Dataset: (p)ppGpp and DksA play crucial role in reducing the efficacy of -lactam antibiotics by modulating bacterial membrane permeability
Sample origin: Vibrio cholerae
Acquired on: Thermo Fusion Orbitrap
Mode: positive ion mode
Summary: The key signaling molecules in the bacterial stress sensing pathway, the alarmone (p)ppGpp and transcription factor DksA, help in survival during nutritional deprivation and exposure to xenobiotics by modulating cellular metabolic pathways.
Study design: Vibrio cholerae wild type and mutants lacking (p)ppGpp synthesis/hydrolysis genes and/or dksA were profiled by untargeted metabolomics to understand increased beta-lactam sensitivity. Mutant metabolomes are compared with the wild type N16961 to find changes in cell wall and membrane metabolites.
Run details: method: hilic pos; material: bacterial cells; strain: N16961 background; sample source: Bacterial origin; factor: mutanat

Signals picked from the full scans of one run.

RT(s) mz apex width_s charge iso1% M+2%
379 219.0053 1.8e4 7 - - -
379 366.0796 1.7e4 7 - - -
379 237.0159 1.7e4 7 - - -
379 503.0562 1.5e4 9 - - -
379 624.0950 1.4e4 7 - - -
379 263.1601 1.1e4 16 - - -
379 145.0496 1.1e4 18 - - -
379 246.0374 9.5e3 16 - - -
379 422.0362 8.5e3 12 - - -
379 129.1023 7.4e3 12 - - -
379 301.1506 5.4e3 7 - - -
381 145.1336 6.8e4 9 - - -
381 556.3216 6.4e4 9 2 53 -
381 559.0227 5.7e4 11 1 13 -
381 551.1953 4.7e4 9 - - -
381 175.1077 4.6e4 14 - - -
381 651.1152 4.1e4 9 1 29 -
381 268.0850 3.9e4 7 - - -
381 223.0825 2.7e4 7 - - -
381 144.9822 2.3e4 7 - - -
381 543.0488 2.3e4 11 - - -
381 556.1379 2.2e4 7 - - -
381 428.0368 2.0e4 30 - - -
381 581.0047 1.9e4 12 - - -
381 260.1969 1.7e4 7 - - -
381 351.0588 1.6e4 12 - - -
381 491.0565 1.5e4 11 - - -
381 230.1135 1.3e4 9 - - -
381 87.0554 1.1e4 7 - - -
381 205.1183 1.1e4 5 - - -
381 433.0508 7.8e3 9 - - -
381 109.0761 5.0e3 46 - - -
381 304.2999 4.9e3 21 - - -
383 498.0749 4.4e4 7 - - -
383 552.0048 3.8e4 9 - - -
383 357.2860 3.3e4 9 - - -
383 596.9787 3.1e4 14 - - -
383 168.0768 2.9e4 12 - - -
383 276.0010 2.8e4 9 - - -
383 536.0309 1.9e4 7 - - -
